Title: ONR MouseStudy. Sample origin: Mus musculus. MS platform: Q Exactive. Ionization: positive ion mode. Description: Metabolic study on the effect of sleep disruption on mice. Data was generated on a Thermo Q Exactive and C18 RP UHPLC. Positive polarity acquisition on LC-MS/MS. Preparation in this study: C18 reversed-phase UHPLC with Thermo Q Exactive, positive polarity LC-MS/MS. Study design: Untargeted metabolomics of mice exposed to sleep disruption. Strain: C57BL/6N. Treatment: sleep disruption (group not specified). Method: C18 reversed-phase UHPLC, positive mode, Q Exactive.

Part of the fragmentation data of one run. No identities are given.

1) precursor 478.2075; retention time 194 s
97.028 40
105.034 47
107.049 107
147.044 999
148.047 99
177.055 54
287.091 34
309.096 113

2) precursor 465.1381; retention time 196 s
97.028 163
107.049 33
147.044 352
148.047 32
167.034 379
168.037 37
287.091 999
288.094 184

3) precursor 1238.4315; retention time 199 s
69.034 38
97.029 34
105.034 994
106.037 54
107.049 999
108.053 67
127.039 113
145.050 35
147.044 41
231.065 67
249.076 80
267.086 718
268.089 79
373.128 45

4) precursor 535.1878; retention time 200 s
69.034 30
85.029 47
97.028 56
105.034 469
106.037 45
107.049 999
108.052 104
123.044 110
127.039 47
131.049 256
137.060 133
147.044 153
175.039 32
177.054 65
249.075 38
267.085 82
293.104 38

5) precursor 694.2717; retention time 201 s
69.034 38
71.049 55
75.044 49
85.029 111
105.034 999
106.037 63
107.049 743
108.053 52
127.039 108
129.055 41
231.065 56
249.075 71
267.086 512
268.089 68

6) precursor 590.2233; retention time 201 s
107.049 247
121.028 98
147.044 999
148.047 91
159.044 282
165.055 52
177.055 80
225.091 44
253.086 226
254.089 39
291.086 43
309.096 84

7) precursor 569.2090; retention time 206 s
69.034 31
85.029 53
97.028 50
105.034 288
107.049 104
121.028 78
121.065 47
123.044 31
127.039 53
147.044 87
153.018 170
171.029 49
193.050 999
194.053 88
211.060 77
219.066 32
273.075 67
287.055 46
287.091 33
313.106 263
314.110 48
407.149 283
408.153 76

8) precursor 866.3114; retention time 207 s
95.049 57
105.034 114
107.049 968
108.052 70
111.044 57
119.049 123
121.028 37
137.060 72
139.039 64
147.044 147
151.039 65
181.048 48
213.091 999
214.095 151
249.075 73
277.070 52
295.082 52
553.170 31

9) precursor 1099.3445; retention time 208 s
69.034 37
97.029 39
105.034 809
106.037 82
107.049 564
108.053 46
123.044 49
127.039 97
131.049 61
137.060 96
147.044 214
151.039 45
177.055 77
179.032 145
181.047 999
182.051 75
191.070 50
249.076 46
267.086 125
289.068 288
290.072 44
413.122 92
449.143 77
553.168 931
554.171 350
555.170 54
569.161 101

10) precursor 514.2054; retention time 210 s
105.034 999
106.037 64
107.049 88
131.049 54
137.060 320
147.044 87
163.076 31
177.055 108
191.070 98
203.070 60
267.101 96
277.086 32
295.096 136
309.112 75
327.122 131
449.160 32

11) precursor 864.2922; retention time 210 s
95.049 48
107.049 999
108.052 65
111.044 59
119.049 92
121.028 33
139.039 80
147.044 31
213.091 927
214.094 119
249.075 80
277.070 54
295.081 41

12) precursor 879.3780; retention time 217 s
69.034 51
105.034 999
106.037 66
107.049 191
127.039 106
129.031 31
135.042 155
137.060 34
147.044 112
177.055 42
179.032 992
180.035 72
241.084 138
267.084 45
289.068 498
290.071 61
395.110 35
507.163 36
551.152 984
552.155 360
553.158 40

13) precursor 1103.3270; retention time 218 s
69.034 52
105.034 999
106.037 76
107.049 225
127.039 92
131.049 38
135.042 46
147.044 119
167.032 40
179.031 307
241.083 46
249.076 34
253.086 40
267.086 179
289.068 656
290.071 62
309.071 44
551.152 383
552.156 108
575.152 237
576.158 69

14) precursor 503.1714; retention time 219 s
105.033 97
107.049 787
108.053 87
123.044 999
124.047 63
131.049 84
137.059 63
139.039 146
147.044 642
151.039 195
163.039 91
165.055 458
207.065 105
227.070 713
228.073 96
237.091 113
239.071 59
245.081 62
257.081 171
285.075 67
291.086 82
303.085 402
315.102 63
379.118 391
380.122 87
397.128 313
398.131 87
467.150 74

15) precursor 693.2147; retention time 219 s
67.055 41
69.034 36
95.049 152
105.034 999
106.037 67
107.049 88
113.060 33
123.044 109
127.039 58
181.047 334
223.057 32
249.075 30
289.068 50
307.078 34
429.116 478
430.119 105
553.167 53
693.215 332

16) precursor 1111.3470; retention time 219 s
69.034 47
105.034 999
106.037 68
107.049 404
123.044 37
125.023 55
127.039 84
131.050 80
135.041 149
137.060 40
147.044 110
149.058 59
159.042 32
177.055 33
179.032 874
180.035 44
193.048 117
241.084 86
249.076 46
267.086 76
289.068 438
290.071 58
395.110 42
551.152 669
552.155 174
565.167 37
583.179 356
584.181 83

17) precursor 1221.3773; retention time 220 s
85.028 37
95.050 52
97.028 34
105.034 999
107.049 662
108.052 31
109.028 35
123.044 146
127.039 100
131.049 99
137.059 120
147.044 326
175.038 32
179.032 43
179.072 37
181.048 142
213.091 41
221.080 35
231.065 55
231.906 31
249.075 152
267.086 183
289.067 33
301.070 32
429.118 254
669.221 31
693.212 269
736.036 32

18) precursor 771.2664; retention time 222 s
95.049 76
105.033 105
107.049 636
119.049 231
123.044 356
137.060 110
139.039 70
147.044 189
151.039 325
163.039 494
165.055 76
181.050 311
213.091 381
225.092 62
245.081 201
257.081 999
258.084 131
269.081 170
285.075 60
303.086 103
315.085 113
351.123 340
352.126 72
363.123 104
391.117 78
409.129 128
457.164 468
458.168 117

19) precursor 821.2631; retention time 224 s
69.034 46
79.054 45
85.029 55
105.034 556
106.037 56
107.049 999
108.053 63
123.044 62
127.039 71
137.060 95
147.044 125
151.039 35
167.070 147
177.054 69
181.047 187
191.070 47
203.052 41
245.062 57
267.086 38
289.068 38
299.091 47
329.084 34
331.100 34
451.121 672
452.125 107
557.163 120
715.222 101
821.262 63

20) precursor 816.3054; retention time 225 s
105.034 584
106.037 38
107.049 999
108.052 63
119.049 81
127.039 61
213.091 533
214.094 67
231.065 33
249.075 35
267.086 326
268.089 41

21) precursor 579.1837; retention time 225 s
69.034 56
105.033 47
107.049 163
119.049 35
127.039 61
131.049 992
132.052 82
147.044 508
148.047 46
153.018 57
181.047 999
182.050 68
273.075 41
315.083 258
316.087 41
439.136 33
579.184 355

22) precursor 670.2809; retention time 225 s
69.034 51
105.034 925
106.037 51
107.049 999
121.028 82
123.044 372
127.039 137
131.049 779
132.052 95
133.065 81
137.060 207
140.068 264
145.028 87
147.044 429
149.059 74
151.039 116
167.070 51
175.039 172
177.055 376
207.065 81
219.101 78
229.087 204
267.086 189
339.214 83
353.230 250
354.232 85
369.195 310
387.203 157

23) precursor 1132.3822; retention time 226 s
69.034 33
95.049 36
105.034 906
106.037 48
107.049 999
108.052 51
127.039 109
139.039 37
213.091 418
214.094 48
231.065 45
249.075 81
267.086 447
268.090 47
277.070 35
295.080 30

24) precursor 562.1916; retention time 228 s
97.028 45
105.033 264
107.049 999
108.052 65
125.023 532
126.027 33
135.044 50
143.034 31
147.044 30
231.065 31
247.060 80

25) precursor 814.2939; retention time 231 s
69.034 40
81.034 53
85.028 67
97.028 74
105.034 999
106.037 56
107.049 543
108.052 36
109.028 89
123.044 110
127.039 144
145.050 39
213.091 63
215.070 42
231.065 98
249.076 310
250.079 37
267.086 410
268.089 50

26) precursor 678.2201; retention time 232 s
81.034 124
85.028 74
97.028 119
105.034 999
106.037 70
107.049 631
109.028 168
123.044 117
127.039 153
133.065 87
137.060 107
147.044 199
165.018 127
167.034 78
179.034 64
183.029 126
243.065 94
249.076 388
250.078 63
255.065 101
259.060 165
267.085 72
285.076 62
301.070 135
349.109 72
351.214 65
395.113 374
396.117 80

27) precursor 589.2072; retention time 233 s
105.034 87
107.049 165
131.049 160
137.060 999
138.063 71
147.044 98
179.034 57
209.045 47
253.086 44
285.111 59
299.091 70
315.085 369
316.090 69
327.086 89
435.145 47

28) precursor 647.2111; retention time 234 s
105.033 55
107.049 132
121.065 35
137.060 47
147.044 121
151.039 113
152.042 33
165.018 441
183.029 382
191.034 37
213.091 407
214.094 64
241.050 38
273.075 186
274.079 35
285.075 999
286.079 170
379.117 52

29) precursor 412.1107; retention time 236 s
97.028 63
105.034 50
107.049 117
113.023 140
125.023 286
147.044 284
167.034 547
168.037 66
179.034 410
180.037 88
197.044 194
216.076 54
271.087 39
287.091 352
288.095 99
291.049 999
292.053 230
293.055 34
299.091 112
412.110 111

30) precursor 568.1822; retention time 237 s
97.028 56
105.034 114
107.049 57
121.028 490
122.032 35
123.044 139
125.023 74
143.034 44
147.044 410
148.047 34
175.039 999
176.042 92
179.033 38
193.050 33
241.086 49
269.081 93
301.070 33
303.085 38
